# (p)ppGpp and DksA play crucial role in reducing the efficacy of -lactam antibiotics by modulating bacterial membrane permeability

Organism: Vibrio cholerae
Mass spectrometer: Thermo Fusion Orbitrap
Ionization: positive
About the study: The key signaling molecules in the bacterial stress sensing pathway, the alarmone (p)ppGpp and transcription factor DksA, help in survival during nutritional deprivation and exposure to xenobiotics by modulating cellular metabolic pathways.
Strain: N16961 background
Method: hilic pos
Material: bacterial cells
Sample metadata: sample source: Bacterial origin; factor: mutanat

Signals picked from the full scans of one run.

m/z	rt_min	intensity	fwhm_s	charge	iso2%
490.5482	4.41	5.5e3	43	-	-
298.7258	4.41	5.4e3	34	-	-
310.3105	4.41	5.3e3	9	-	-
585.5077	4.41	4.7e3	30	-	-
138.0663	4.44	5.3e4	260	-	-
402.2123	4.44	2.4e4	11	-	-
408.6261	4.44	1.4e4	62	-	-
228.2322	4.44	1.3e4	291	-	-
366.9263	4.44	1.1e4	12	-	-
361.1396	4.44	9.8e3	7	-	-
497.5983	4.44	8.9e3	60	-	-
622.4391	4.44	7.2e3	18	-	-
571.5309	4.44	6.6e3	39	-	-
442.8565	4.44	5.0e3	9	-	-
976.1275	4.44	4.9e3	14	-	-
373.8893	4.44	4.9e3	14	-	-
440.8588	4.44	4.4e3	9	-	-
974.1304	4.44	4.4e3	11	-	-
367.2381	4.47	2.7e4	179	-	-
292.9937	4.47	1.7e4	12	-	-
347.7357	4.47	1.1e4	87	-	-
414.6181	4.47	1.1e4	48	-	-
437.6424	4.47	9.7e3	73	-	-
634.4186	4.47	8.7e3	27	-	-
277.0198	4.47	7.7e3	9	-	-
771.8611	4.47	7.6e3	39	-	-
530.5352	4.47	7.2e3	39	-	-
604.4677	4.47	6.7e3	50	-	-
349.7332	4.47	6.4e3	39	-	-
690.3799	4.47	5.9e3	18	-	-
124.0870	4.47	5.9e3	144	-	-
551.5141	4.47	5.7e3	21	-	-
766.3097	4.47	4.8e3	9	-	-
523.1733	4.47	4.6e3	27	-	-
276.1959	4.47	4.6e3	23	-	-
222.0973	4.47	4.5e3	9	-	-
123.0792	4.50	3.3e4	237	-	-
294.2905	4.50	3.0e4	11	-	-
544.5118	4.50	1.7e4	39	-	-
546.5091	4.50	1.5e4	32	-	-
542.5145	4.50	1.5e4	41	-	-
219.1340	4.50	1.4e4	18	-	-
452.6079	4.50	1.3e4	43	-	-
560.4858	4.50	1.3e4	44	-	-
618.4446	4.50	1.1e4	39	-	-
616.4474	4.50	9.7e3	41	-	-
511.5750	4.50	7.6e3	53	-	-
381.2174	4.50	6.8e3	152	-	-
513.5724	4.50	6.2e3	44	-	-
992.1022	4.50	6.1e3	35	-	-
172.8514	4.50	6.0e3	46	-	-
309.2466	4.50	5.9e3	176	-	-
600.4730	4.50	5.5e3	16	-	-
223.0826	4.50	5.4e3	46	-	-
702.4128	4.50	4.9e3	7	-	-
470.5792	4.53	2.3e4	129	-	-
486.5532	4.53	2.2e4	53	-	-
484.5559	4.53	2.1e4	53	-	-
241.9981	4.53	1.6e4	23	-	-
248.7813	4.53	1.0e4	46	-	-
526.5407	4.53	9.9e3	44	-	-
620.4417	4.53	9.9e3	43	-	-
123.0918	4.53	8.1e3	133	-	-
394.0761	4.53	7.2e3	16	-	-
602.4707	4.53	7.1e3	51	-	-
439.6397	4.53	6.6e3	48	-	-
359.9835	4.53	6.6e3	211	-	-
638.4134	4.53	6.5e3	18	-	-
632.4212	4.53	6.2e3	35	-	-
548.5067	4.53	5.9e3	14	-	-
696.3717	4.53	5.4e3	11	-	-
678.4005	4.53	5.3e3	11	-	-
412.6206	4.55	2.3e4	44	-	-
260.0531	4.55	1.8e4	21	-	-
562.4832	4.55	1.2e4	34	-	-
694.3742	4.55	7.6e3	20	-	-
676.4029	4.55	6.8e3	21	-	-
299.9567	4.55	6.3e3	21	-	-
636.4158	4.55	6.2e3	55	-	-
226.0241	4.55	5.9e3	21	-	-
674.4058	4.55	5.5e3	11	-	-
149.0597	4.55	4.6e3	21	-	-
338.3419	4.55	4.6e3	32	-	-
180.1019	4.58	2.7e4	23	-	-
247.2169	4.58	1.7e4	9	-	-
208.0137	4.58	1.7e4	23	-	-
721.5066	4.58	1.6e4	64	-	-
103.0543	4.58	1.0e4	25	-	-
356.1203	4.58	9.6e3	19	-	-
385.3425	4.58	8.5e3	7	-	-
315.9307	4.58	7.4e3	19	-	-
701.4097	4.58	7.3e3	154	-	-
692.3769	4.58	7.3e3	39	-	-
302.7456	4.58	5.9e3	81	-	-
118.0652	4.58	5.7e3	21	-	-
493.6038	4.58	5.4e3	20	-	-
407.9185	4.58	5.0e3	11	-	-
82.0527	4.61	1.3e4	172	-	-
298.0969	4.61	1.1e4	105	-	-
175.0017	4.61	7.6e3	21	-	-
537.1657	4.61	6.9e3	96	-	-
333.9858	4.61	6.1e3	16	-	-
246.1448	4.61	5.4e3	9	-	-
247.0938	4.64	5.0e4	117	1	-
232.9016	4.64	4.8e4	11	-	-
306.8341	4.64	4.8e4	11	-	-
290.8602	4.64	3.8e4	11	-	-
136.1122	4.64	3.7e4	14	-	-
216.9276	4.64	3.3e4	12	-	-
382.7641	4.64	2.5e4	11	-	-
364.7928	4.64	2.4e4	12	-	-
380.7667	4.64	2.3e4	11	-	-
366.7901	4.64	2.2e4	11	-	-
270.8757	4.64	1.7e4	11	-	-
196.9438	4.64	1.5e4	9	-	-
292.8576	4.64	1.5e4	12	-	-
350.9281	4.64	1.5e4	9	-	-
289.1412	4.64	1.3e4	239	-	-
440.7227	4.64	1.3e4	11	-	-
505.1836	4.64	1.1e4	108	-	-
372.9101	4.64	1.1e4	7	-	-
484.7988	4.64	9.9e3	9	-	-
839.2887	4.64	9.6e3	46	-	-
530.6292	4.64	9.4e3	16	-	-
254.9016	4.64	9.4e3	7	-	-
438.7254	4.64	8.7e3	14	-	-
514.6553	4.64	8.3e3	7	-	-
350.8162	4.64	8.2e3	9	-	-
532.6268	4.64	8.1e3	7	-	-
590.5854	4.64	8.0e3	16	-	-
606.5592	4.64	7.9e3	11	-	-
200.9537	4.64	7.2e3	7	-	-
458.6942	4.64	7.1e3	11	-	-
424.7489	4.64	7.0e3	7	-	-
604.5619	4.64	6.9e3	9	-	-
326.8369	4.64	6.7e3	20	-	-
204.0867	4.64	6.5e3	21	-	-
574.6111	4.64	6.2e3	7	-	-
718.5383	4.64	6.0e3	34	-	-
512.6580	4.64	5.7e3	12	-	-
281.0090	4.64	5.4e3	14	-	-
116.0707	4.64	5.1e3	71	-	-
362.9739	4.64	5.1e3	18	-	-
328.8342	4.64	4.8e3	12	-	-
218.0924	4.64	4.5e3	14	-	-
268.8782	4.67	3.6e4	12	-	-
188.0706	4.67	3.1e4	23	1	-
308.8317	4.67	2.6e4	11	-	-
178.9717	4.67	2.1e4	11	-	-
252.9043	4.67	1.9e4	11	-	-
157.1223	4.67	1.8e4	338	-	-
485.3335	4.67	1.7e4	11	-	-
456.6967	4.67	1.5e4	12	-	-
243.0603	4.67	1.5e4	20	-	-
532.0002	4.67	1.5e4	37	2	-
297.2173	4.67	1.4e4	37	-	-
388.8842	4.67	1.4e4	7	-	-
454.6994	4.67	1.1e4	11	-	-
334.9542	4.67	1.1e4	7	-	-
234.8997	4.67	1.1e4	12	-	-
588.5878	4.67	1.0e4	12	-	-
348.8189	4.67	9.9e3	11	-	-
198.0074	4.67	9.6e3	11	-	-
384.7617	4.67	8.8e3	11	-	-
368.2416	4.67	8.2e3	176	-	-
516.6526	4.67	7.8e3	7	-	-
442.7204	4.67	6.2e3	20	-	-
409.2716	4.67	6.0e3	133	-	-
368.7878	4.67	6.0e3	9	-	-
116.0166	4.67	5.8e3	53	-	-
572.6138	4.67	5.8e3	12	-	-
664.5172	4.67	5.4e3	23	-	-
662.5204	4.67	5.1e3	7	-	-
285.0830	4.70	4.4e4	9	-	-
323.0389	4.70	4.2e4	11	-	-
159.0917	4.70	3.2e4	20	-	-
360.9947	4.70	1.7e4	11	-	-
274.8863	4.70	1.0e4	12	-	-
722.5095	4.70	7.3e3	101	-	-
553.3690	4.70	6.2e3	53	-	-
151.0965	4.70	5.4e3	50	-	-
414.2153	4.73	5.9e4	7	1	-
434.3126	4.73	5.7e4	7	1	-
304.2999	4.73	3.3e4	18	1	-
473.2648	4.73	2.6e4	7	-	-
162.0761	4.73	2.4e4	11	-	-
453.1674	4.73	2.1e4	9	-	-
153.0408	4.73	2.0e4	11	-	-
415.2116	4.73	1.9e4	9	-	-
157.0761	4.73	8.3e3	21	-	-
287.2217	4.73	6.6e3	161	-	-
433.2417	4.73	5.9e3	11	-	-
219.0765	4.73	5.2e3	12	-	-
333.3347	4.73	4.6e3	20	-	-
482.3351	4.76	2.8e4	9	2	-
617.7852	4.76	1.1e4	16	-	-
203.0811	4.76	9.2e3	105	-	-
525.2809	4.76	8.6e3	46	-	-
156.0517	4.76	6.4e3	18	-	-
797.7461	4.76	5.3e3	23	-	-
144.0656	4.76	5.0e3	9	-	-
682.4878	4.76	4.8e3	18	-	-
511.1941	4.76	4.5e3	12	-	-
531.4986	4.79	2.2e4	28	-	-
417.9695	4.79	1.1e4	18	-	-
286.1033	4.79	1.0e4	12	-	-
451.1731	4.79	4.6e3	21	-	-
395.9875	4.82	6.3e4	18	1	-
433.9434	4.82	4.3e4	18	1	55
380.0135	4.82	2.9e4	18	-	-
545.8500	4.82	2.8e4	18	-	-
527.8787	4.82	2.1e4	18	-	-
603.8085	4.82	1.6e4	16	-	-
547.8473	4.82	1.4e4	18	-	-
469.9202	4.82	1.3e4	16	-	-
460.9623	4.82	1.2e4	14	-	-
423.0064	4.82	1.1e4	14	-	-
621.7800	4.82	1.0e4	20	-	-
471.9175	4.82	1.0e4	16	-	-
531.8733	4.82	9.9e3	18	-	-
320.0393	4.82	9.8e3	16	-	-
695.7126	4.82	8.3e3	18	-	-
751.6735	4.82	6.3e3	16	-	-
444.4050	4.82	5.9e3	44	-	-
263.2493	4.82	5.7e3	32	-	-
419.9669	4.82	5.4e3	9	-	-
289.2374	4.82	4.9e3	37	-	-
104.9924	4.82	4.5e3	35	-	-
300.0939	4.85	1.5e4	16	-	-
679.0790	4.85	1.4e4	14	-	-
643.1026	4.85	1.3e4	11	-	-
753.0117	4.85	1.1e4	11	-	-
677.7413	4.85	9.0e3	18	-	-
605.8060	4.85	8.7e3	12	-	-
615.4041	4.85	8.3e3	16	-	-
453.9461	4.85	7.6e3	12	-	-
693.7151	4.85	7.5e3	14	-	-
153.0537	4.85	6.9e3	12	-	-
681.0766	4.85	6.9e3	11	-	-
513.9020	4.85	6.3e3	12	-	-
184.0465	4.85	5.8e3	9	-	-
826.9444	4.85	5.8e3	11	-	-
455.9435	4.85	5.2e3	11	-	-
182.1176	4.85	5.2e3	21	-	-
812.9679	4.85	5.1e3	7	-	-
444.9886	4.85	5.1e3	11	-	-
394.3469	4.85	4.7e3	34	-	-
605.1468	4.88	3.6e4	14	1	-
567.1907	4.88	2.6e4	14	-	-
543.8527	4.88	2.4e4	18	-	-
529.8759	4.88	2.3e4	16	-	-
285.0962	4.88	2.2e4	18	-	-
344.0369	4.88	1.8e4	18	-	-
282.0834	4.88	1.4e4	20	-	-
283.0912	4.88	1.3e4	16	-	-
174.1278	4.88	1.1e4	275	-	-
755.0088	4.88	1.0e4	11	-	-
288.0940	4.88	8.9e3	16	-	-
272.0991	4.88	8.8e3	14	-	-
679.7385	4.88	7.8e3	16	-	-
589.1731	4.88	7.8e3	11	-	-
598.4178	4.88	7.7e3	9	-	-
739.0349	4.88	7.2e3	9	-	-
507.8761	4.88	6.9e3	12	-	-
302.1501	4.88	6.8e3	11	-	-
627.1288	4.88	6.7e3	11	-	-
649.8820	4.88	5.9e3	7	-	-
299.0542	4.88	5.3e3	23	-	-
360.0107	4.91	6.1e4	18	1	19
342.1521	4.91	3.1e4	16	-	-
397.9849	4.91	2.8e4	18	-	-
323.0521	4.91	2.1e4	18	-	-
175.0900	4.91	2.1e4	7	-	-
619.7826	4.91	1.5e4	18	-	-
515.9934	4.91	1.4e4	16	-	-
382.0109	4.91	1.1e4	14	-	-
601.8112	4.91	9.0e3	14	-	-
737.0378	4.91	7.8e3	11	-	-
535.9962	4.91	7.0e3	16	-	-
723.8142	4.91	6.6e3	16	-	-
500.0193	4.91	6.4e3	12	-	-
183.0625	4.91	6.3e3	11	-	-
90.0551	4.91	5.2e3	16	-	-
276.1960	4.91	5.0e3	25	-	-
323.0134	4.91	4.7e3	11	-	-
184.1332	4.94	4.7e4	9	-	-
227.0429	4.94	1.9e4	9	-	-
244.1115	4.94	1.4e4	18	-	-
346.2226	4.94	6.3e3	34	-	-
688.4913	4.97	3.7e4	12	1	-
764.5436	4.97	3.5e4	7	1	-
277.0619	4.97	3.2e4	11	-	-
549.4878	4.97	1.9e4	7	-	-
759.4577	4.97	1.5e4	9	-	-
736.5123	4.97	1.5e4	14	-	-
274.2741	4.97	1.4e4	9	-	-
315.0179	4.97	1.3e4	14	-	-
202.1438	4.97	9.2e3	21	-	-
273.1673	4.97	4.8e3	27	-	-
485.3586	5.00	2.3e4	7	-	-
203.1391	5.00	1.6e4	9	-	-
146.1176	5.00	1.5e4	16	-	-
137.0652	5.00	7.1e3	89	-	-
189.1234	5.00	6.1e3	11	-	-
226.1802	5.00	5.7e3	73	-	-
375.2617	5.03	3.4e4	5	-	-
360.2130	5.03	2.9e4	12	1	-
115.0755	5.03	6.5e3	110	-	-
571.5310	5.03	5.8e3	30	-	-
433.2418	5.03	5.1e3	9	-	-
439.6397	5.03	5.0e3	16	-	-
166.1227	5.06	3.2e4	7	-	-
775.8553	5.06	1.4e4	12	-	-
796.7846	5.06	1.4e4	23	-	-
845.5960	5.06	7.9e3	21	-	-
215.1254	5.06	7.4e3	170	-	-
260.0532	5.06	7.1e3	9	-	-
842.6376	5.06	6.1e3	34	-	-
622.4387	5.06	6.0e3	14	-	-
826.6635	5.06	5.2e3	16	-	-
976.1274	5.06	5.0e3	16	-	-
883.4603	5.06	4.5e3	16	-	-
631.6112	5.09	5.2e4	7	1	-
392.6520	5.09	1.7e4	25	-	-
544.5118	5.09	1.6e4	23	-	-
472.5766	5.09	1.5e4	23	-	-
100.1122	5.09	1.3e4	11	-	-
528.5377	5.09	1.1e4	19	-	-
466.5847	5.09	1.1e4	35	-	-
859.5728	5.09	9.3e3	23	-	-
843.5986	5.09	9.1e3	27	-	-
482.5587	5.09	8.4e3	101	-	-
558.4885	5.09	8.2e3	30	-	-
122.0965	5.09	7.9e3	11	-	-
302.7456	5.09	6.9e3	25	-	-
323.2987	5.09	6.8e3	174	-	-
868.5226	5.09	6.4e3	16	-	-
857.5758	5.09	6.4e3	18	-	-
782.8080	5.09	6.4e3	16	-	-
600.4726	5.09	6.3e3	12	-	-
862.5308	5.09	5.8e3	18	-	-
632.4212	5.09	5.5e3	14	-	-
351.3299	5.09	5.3e3	16	-	-
778.8133	5.09	5.2e3	16	-	-
490.5483	5.09	5.1e3	18	-	-
532.4396	5.09	4.5e3	28	-	-
517.1432	5.12	3.2e4	9	-	-
410.6233	5.12	2.7e4	23	-	-
115.0867	5.12	2.6e4	11	-	-
396.6466	5.12	2.6e4	27	-	-
244.7870	5.12	2.3e4	27	-	-
380.6726	5.12	1.1e4	46	-	-
555.0992	5.12	8.6e3	7	-	-
134.1176	5.12	7.9e3	9	-	-
692.3771	5.12	7.9e3	28	-	-
224.7931	5.12	7.8e3	59	-	-
634.4186	5.12	7.6e3	18	-	-
882.4990	5.12	7.5e3	19	-	-
192.1747	5.12	7.3e3	78	-	-
474.5740	5.12	6.7e3	30	-	-
427.3784	5.12	6.4e3	133	-	-
376.6781	5.12	6.3e3	18	-	-
696.3715	5.12	6.2e3	14	-	-
887.4545	5.12	6.1e3	19	-	-
306.7400	5.12	5.9e3	19	-	-
327.1300	5.12	5.2e3	7	-	-
362.9739	5.12	5.1e3	14	-	-
506.5467	5.12	5.1e3	16	-	-
144.1020	5.15	6.5e4	12	-	-
320.7167	5.15	3.3e4	27	-	-
198.0873	5.15	3.3e4	11	-	-
318.7196	5.15	2.4e4	25	-	-
454.6051	5.15	1.3e4	27	-	-
300.1919	5.15	1.1e4	28	-	-
526.5406	5.15	1.0e4	18	-	-
530.5351	5.15	9.9e3	16	-	-
694.3739	5.15	8.5e3	16	-	-
324.7115	5.15	8.2e3	30	-	-
331.1977	5.15	6.8e3	7	-	-
885.4574	5.15	6.2e3	19	-	-
365.7071	5.15	5.8e3	25	-	-
511.5748	5.15	5.7e3	18	-	-
182.0578	5.15	5.5e3	9	-	-
863.5673	5.15	5.2e3	16	-	-
513.5721	5.15	5.1e3	18	-	-
878.5049	5.15	5.0e3	18	-	-
159.1128	5.18	5.3e4	9	-	-
141.1023	5.18	3.7e4	9	-	-
188.8252	5.18	1.7e4	30	-	-
166.1074	5.18	8.3e3	14	-	-
222.7960	5.18	8.2e3	21	-	-
450.6107	5.18	7.2e3	23	-	-
880.5022	5.18	6.8e3	23	-	-
908.3841	5.18	6.4e3	16	-	-
906.3865	5.18	5.8e3	16	-	-
889.4516	5.18	5.7e3	14	-	-
296.7286	5.18	5.6e3	14	-	-
548.5062	5.18	5.5e3	19	-	-
269.2112	5.18	5.4e3	27	-	-
606.4650	5.18	4.6e3	9	-	-
